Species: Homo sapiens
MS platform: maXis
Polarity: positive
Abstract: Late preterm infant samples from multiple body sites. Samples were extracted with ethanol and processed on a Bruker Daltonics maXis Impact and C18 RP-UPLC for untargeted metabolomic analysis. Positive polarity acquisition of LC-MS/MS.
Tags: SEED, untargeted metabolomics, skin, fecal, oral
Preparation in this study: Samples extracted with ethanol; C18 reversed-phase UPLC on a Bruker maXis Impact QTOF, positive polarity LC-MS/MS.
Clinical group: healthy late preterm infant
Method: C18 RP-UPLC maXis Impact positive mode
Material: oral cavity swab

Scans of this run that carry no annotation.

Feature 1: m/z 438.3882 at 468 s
436.2856 <249> | 421.3498 <256> | 403.3317 <396> | 375.3309 <302> | 293.2544 <322> | 239.1539 <264> | 195.1333 <218> | 177.1178 <287> | 175.1514 <169> | 149.0625 <271> | 135.1174 <260> | 133.0900 <1000> | 121.1050 <207> | 119.0896 <189> | 109.1065 <322> | 98.9854 <184> | 89.0608 <745>

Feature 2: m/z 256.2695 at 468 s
256.2698 <1000> | 172.1748 <23> | 158.1588 <27> | 130.1238 <21> | 116.1105 <30> | 102.0939 <109> | 88.0783 <63>

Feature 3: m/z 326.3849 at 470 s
326.3849 <1000> | 251.0855 <6> | 187.2299 <35> | 186.2249 <212> | 184.2090 <30>

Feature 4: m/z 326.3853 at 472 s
326.3850 <1000> | 187.2296 <30> | 186.2255 <264> | 184.2066 <32> | 161.0702 <11>

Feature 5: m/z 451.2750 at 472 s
451.2756 <1000> | 449.3307 <62> | 449.2947 <84> | 449.2550 <49> | 448.3217 <54> | 435.3327 <77> | 425.3553 <41> | 395.2179 <61> | 383.3384 <93> | 239.1541 <65> | 205.1593 <57> | 201.1663 <41> | 177.1178 <51> | 161.1393 <38> | 161.0999 <39> | 133.0888 <102> | 95.0873 <54> | 89.0603 <143> | 71.0876 <49>

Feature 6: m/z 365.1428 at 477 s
365.1419 <1000> | 243.1041 <40> | 151.1005 <35>

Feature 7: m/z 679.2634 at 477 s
677.4938 <391> | 676.5053 <10> | 676.4551 <11> | 367.1493 <39> | 366.1473 <181> | 365.1431 <1000> | 353.2719 <12> | 339.1187 <19> | 338.1164 <89> | 337.1117 <438> | 333.2902 <15> | 289.2578 <14> | 243.1032 <10> | 133.0887 <26>

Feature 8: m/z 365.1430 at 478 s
365.1428 <1000> | 243.1044 <56> | 151.0996 <43> | 105.0356 <33>

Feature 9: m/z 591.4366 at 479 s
591.4436 <27> | 589.4396 <421> | 430.3820 <12> | 429.3808 <44> | 413.3770 <50> | 412.3738 <304> | 411.3700 <1000> | 393.3598 <19> | 133.0891 <12>

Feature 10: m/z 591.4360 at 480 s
591.4431 <23> | 589.4385 <309> | 430.3853 <12> | 429.3808 <35> | 413.3772 <46> | 412.3731 <303> | 411.3695 <1000> | 393.3579 <17> | 317.1790 <16> | 81.0717 <13>

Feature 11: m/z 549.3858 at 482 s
549.3869 <1000> | 547.4167 <69> | 547.3708 <88> | 546.5098 <8> | 546.4162 <148> | 545.4161 <9> | 421.2328 <8> | 365.1384 <9> | 338.1134 <23> | 337.1106 <77> | 233.0838 <14>

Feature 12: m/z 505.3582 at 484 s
505.3593 <1000> | 503.3903 <115> | 502.3887 <391> | 501.3701 <10> | 427.3503 <12> | 337.1670 <22> | 186.0904 <9> | 127.0408 <11> | 123.1182 <10>

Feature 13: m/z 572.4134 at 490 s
570.4112 <471> | 569.4089 <712> | 563.3904 <147> | 505.3441 <92> | 447.2991 <287> | 429.2939 <97> | 397.3589 <105> | 390.2736 <103> | 389.2622 <268> | 365.1416 <325> | 338.1165 <131> | 337.1096 <1000> | 331.2166 <208> | 313.2085 <111> | 261.1151 <488> | 233.1806 <150> | 233.0828 <106> | 177.1156 <100> | 175.1369 <97> | 157.1265 <116> | 149.0611 <96> | 133.0883 <336> | 117.0937 <377> | 111.0816 <99>

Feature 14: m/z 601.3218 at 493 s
601.3214 <1000> | 599.4245 <12> | 547.2627 <11> | 546.2616 <39> | 545.2560 <138> | 528.2480 <44> | 527.2471 <154> | 501.2664 <42> | 500.2542 <22> | 499.2516 <105> | 489.1975 <12> | 472.1866 <23> | 471.1836 <95> | 453.1738 <9> | 445.1997 <19> | 443.1884 <34> | 427.1936 <20> | 425.1765 <10> | 415.1195 <13> | 397.1074 <13> | 371.1307 <12> | 369.1145 <15> | 365.1441 <11> | 333.1121 <8> | 316.1057 <46> | 315.1024 <385> | 260.0402 <14> | 259.0390 <136> | 241.0275 <13> | 215.0469 <15> | 213.0325 <13> | 197.0823 <9> | 180.0740 <10> | 179.0710 <105> | 177.0322 <34> | 159.0215 <9>

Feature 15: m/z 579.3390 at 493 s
577.4215 <20> | 576.4273 <29> | 450.2072 <17> | 449.2009 <72> | 393.1361 <54> | 375.1270 <54> | 347.1334 <23> | 337.0744 <36> | 320.0656 <32> | 319.0633 <151> | 293.1217 <35> | 291.0667 <44> | 281.0096 <40> | 275.0721 <33> | 267.1595 <15> | 265.0047 <30> | 264.0047 <88> | 262.9999 <1000> | 245.9923 <15> | 244.9883 <190> | 237.0552 <106> | 236.0072 <33> | 235.0043 <340> | 219.0091 <98> | 216.9932 <62> | 207.0090 <20> | 199.0040 <78> | 191.0148 <32> | 188.9974 <26> | 181.9959 <21> | 180.9931 <484> | 162.9826 <79> | 152.9968 <53> | 145.0070 <25> | 134.9877 <16> | 101.0253 <13>

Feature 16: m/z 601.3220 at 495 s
601.3214 <1000> | 546.2601 <38> | 545.2579 <154> | 528.2510 <35> | 527.2461 <154> | 502.2667 <10> | 501.2657 <39> | 500.2546 <24> | 499.2521 <99> | 489.1956 <11> | 472.1877 <18> | 471.1830 <85> | 445.2040 <15> | 444.1930 <12> | 443.1877 <36> | 427.1935 <15> | 425.1788 <6> | 415.1173 <8> | 397.1136 <12> | 371.1282 <12> | 369.1130 <11> | 365.1421 <7> | 333.1152 <10> | 316.1055 <54> | 315.1026 <391> | 287.1064 <11> | 260.0429 <17> | 259.0388 <151> | 241.0268 <12> | 215.0479 <10> | 213.0325 <12> | 197.0814 <14> | 180.0750 <12> | 179.0715 <131> | 177.0325 <27> | 159.0207 <15>

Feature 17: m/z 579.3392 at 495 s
577.4159 <13> | 576.4240 <16> | 450.2034 <13> | 449.2022 <77> | 393.1374 <49> | 375.1285 <47> | 347.1316 <17> | 337.0761 <24> | 320.0686 <14> | 319.0633 <137> | 293.1203 <33> | 291.0676 <33> | 281.0104 <35> | 275.0722 <25> | 265.0051 <19> | 264.0037 <81> | 262.9999 <1000> | 245.9908 <19> | 244.9887 <181> | 238.0605 <10> | 237.0573 <93> | 236.0067 <20> | 235.0046 <291> | 219.0103 <85> | 217.9978 <10> | 216.9932 <69> | 207.0085 <12> | 199.0037 <88> | 191.0129 <21> | 188.9984 <15> | 181.9971 <20> | 180.9929 <462> | 162.9820 <69> | 152.9983 <68> | 145.0078 <15> | 134.9879 <11>

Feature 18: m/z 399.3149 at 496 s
399.3144 <1000> | 397.2990 <90> | 379.3223 <38> | 311.2983 <68> | 147.1201 <63>

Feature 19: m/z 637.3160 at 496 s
637.3161 <390> | 583.2573 <59> | 582.2556 <323> | 581.2524 <1000> | 527.1985 <15> | 526.1926 <77> | 525.1890 <304> | 469.1257 <55> | 449.1557 <13> | 394.0965 <58> | 393.0930 <346> | 355.0384 <10> | 338.0329 <28> | 337.1094 <11> | 337.0294 <243> | 325.2064 <13> | 295.1142 <21> | 239.0508 <37> | 189.1655 <14> | 147.1195 <73>

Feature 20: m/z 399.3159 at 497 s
399.3137 <1000> | 397.2983 <86> | 311.2997 <115> | 147.1194 <195> | 109.1036 <59>

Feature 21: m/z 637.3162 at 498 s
637.3162 <376> | 583.2584 <61> | 582.2566 <323> | 581.2526 <1000> | 527.1931 <15> | 526.1925 <81> | 525.1888 <311> | 470.1293 <11> | 469.1250 <51> | 449.1573 <11> | 395.0991 <11> | 394.0968 <54> | 393.0932 <364> | 355.0399 <13> | 338.0333 <34> | 337.0298 <254> | 325.2043 <12> | 295.1150 <27> | 239.0513 <41> | 189.1677 <14> | 147.1199 <75> | 83.0508 <12>

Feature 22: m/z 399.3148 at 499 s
399.3157 <1000> | 397.2971 <131> | 311.2987 <109> | 215.0264 <54> | 161.1360 <48> | 147.1216 <63>

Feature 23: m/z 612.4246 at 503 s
612.4237 <1000> | 610.4219 <30> | 610.3596 <30> | 609.9106 <17> | 609.4081 <78> | 609.3582 <63> | 563.3883 <18> | 505.3481 <25> | 448.3065 <20> | 447.3044 <17> | 389.1793 <23> | 317.1774 <57> | 317.1399 <17> | 315.1017 <51> | 283.2646 <49> | 269.1422 <20> | 259.0395 <19> | 189.1696 <16> | 180.9901 <23> | 175.1350 <18> | 167.1129 <16> | 157.1067 <16> | 117.0933 <40>

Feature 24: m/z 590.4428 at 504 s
590.4382 <120> | 588.4253 <447> | 588.3385 <51> | 587.9017 <52> | 587.4219 <1000> | 412.3721 <119> | 411.3743 <167> | 365.1403 <57> | 337.1113 <47> | 317.1753 <39> | 180.9905 <54> | 157.1266 <103> | 121.1026 <38> | 117.0945 <165> | 115.0775 <56> | 108.0888 <51> | 99.0829 <100> | 79.0659 <38>

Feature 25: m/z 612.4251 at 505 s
612.4236 <1000> | 610.4357 <46> | 610.3682 <37> | 609.8546 <19> | 609.4194 <57> | 609.3467 <48> | 563.3801 <21> | 505.3422 <22> | 337.1052 <28> | 319.2321 <23> | 317.1758 <84> | 315.0998 <23> | 313.1988 <17> | 269.1335 <19> | 119.0927 <24> | 89.0628 <25>

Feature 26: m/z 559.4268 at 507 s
559.4274 <1000> | 557.4086 <30> | 557.3590 <18> | 337.1083 <25> | 309.2787 <22> | 261.1514 <23> | 89.0619 <19>

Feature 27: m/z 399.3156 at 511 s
399.3146 <1000> | 397.3040 <108> | 337.1125 <59> | 311.2993 <40> | 149.0608 <41> | 125.0602 <54> | 115.9677 <45> | 97.0663 <45>

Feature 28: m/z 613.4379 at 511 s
613.4366 <1000> | 611.9156 <212> | 611.4166 <337> | 611.3569 <31> | 610.3931 <18> | 610.3547 <17> | 427.3608 <24> | 319.2331 <17> | 318.1787 <22> | 317.1771 <126> | 133.0899 <22> | 111.1185 <18>

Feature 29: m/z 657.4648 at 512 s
657.4651 <1000> | 655.4363 <115> | 654.4247 <49> | 340.1238 <45> | 339.1123 <125> | 338.1137 <115> | 337.1071 <57> | 133.0905 <47> | 89.0613 <58> | 83.0887 <64>

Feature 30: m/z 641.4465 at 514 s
641.4459 <1000> | 639.4283 <46> | 638.4241 <30> | 505.3440 <16> | 447.2994 <19> | 389.2606 <20> | 365.3467 <15> | 338.1130 <21> | 337.1122 <110> | 326.2057 <30> | 325.2044 <115> | 305.1634 <42> | 283.2682 <13> | 233.1786 <12> | 175.1358 <20> | 121.1058 <12> | 117.0908 <35>

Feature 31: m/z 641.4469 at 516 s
641.4463 <1000> | 639.4279 <18> | 639.3837 <11> | 638.4344 <17> | 622.4384 <10> | 621.4266 <10> | 563.3821 <10> | 448.3013 <10> | 447.3055 <8> | 389.2622 <12> | 338.1165 <12> | 337.1098 <64> | 326.2081 <18> | 325.2053 <91> | 305.1644 <31> | 175.1349 <19> | 133.0858 <13> | 117.0923 <21> | 115.0780 <8> | 89.0615 <9> | 81.0333 <8>

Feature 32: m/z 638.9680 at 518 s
637.4357 <333> | 636.4687 <115> | 635.4989 <168> | 635.4556 <182> | 581.2551 <156> | 563.3807 <133> | 505.3489 <140> | 447.3010 <197> | 389.2557 <213> | 338.1127 <157> | 337.1111 <1000> | 325.2047 <921> | 199.1364 <105> | 157.1271 <127> | 140.0692 <96> | 117.0935 <229>

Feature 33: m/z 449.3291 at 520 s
449.3286 <1000> | 447.3449 <38> | 447.2825 <36> | 446.3219 <29>

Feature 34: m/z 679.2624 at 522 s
677.4550 <43> | 676.4684 <11> | 367.1457 <25> | 366.1459 <213> | 365.1411 <1000> | 339.1131 <14> | 338.1119 <81> | 337.1098 <440>

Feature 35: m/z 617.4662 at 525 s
617.4674 <1000> | 615.4336 <49> | 614.4826 <20> | 558.0217 <338> | 541.0122 <36> | 540.0131 <874> | 496.0049 <29> | 478.9792 <34> | 477.9957 <297> | 476.0002 <140> | 457.9891 <55> | 455.9924 <154> | 415.9771 <130> | 413.9803 <89> | 411.9856 <23> | 395.9730 <31> | 393.9761 <180> | 373.9668 <35> | 354.9452 <21> | 353.9583 <39> | 352.9479 <21> | 351.9684 <56> | 349.9689 <35> | 337.1106 <28> | 333.9506 <41> | 332.9467 <31> | 331.9565 <49> | 329.9609 <31> | 317.1773 <76> | 311.9449 <29> | 290.9283 <27> | 289.9463 <58> | 269.9407 <42> | 247.9411 <26> | 245.9384 <29> | 125.9924 <33>

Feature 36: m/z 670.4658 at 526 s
670.4655 <1000> | 668.5238 <38> | 668.4717 <18> | 667.5157 <60> | 667.4599 <23> | 667.3895 <20> | 621.4280 <14> | 505.3481 <12> | 447.2958 <16> | 389.2591 <21> | 365.1393 <42> | 337.1114 <16> | 321.2507 <14> | 175.1351 <27> | 157.1039 <22> | 133.0895 <13> | 125.0989 <13> | 117.0916 <32>

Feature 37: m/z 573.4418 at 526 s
573.4418 <1000> | 571.4049 <37> | 570.4051 <20> | 366.1418 <18> | 365.1405 <58> | 338.1100 <49> | 337.1100 <145> | 261.1136 <116> | 159.1170 <22>

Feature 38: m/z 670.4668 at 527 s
670.4656 <1000> | 668.5240 <25> | 668.4025 <14> | 667.9594 <15> | 667.5178 <34> | 667.4017 <18> | 622.4337 <8> | 621.4254 <10> | 563.3832 <9> | 505.3371 <19> | 448.3022 <11> | 447.2912 <18> | 389.2552 <15> | 365.1441 <28> | 325.2006 <21> | 313.2067 <12> | 233.1780 <13> | 186.1287 <11> | 175.1365 <20> | 157.1051 <9> | 117.0930 <16> | 81.0332 <10>

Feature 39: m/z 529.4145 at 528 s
529.4148 <1000> | 527.4048 <23> | 527.3652 <18> | 133.0908 <17>

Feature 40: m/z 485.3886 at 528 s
485.3876 <1000> | 483.3594 <20>
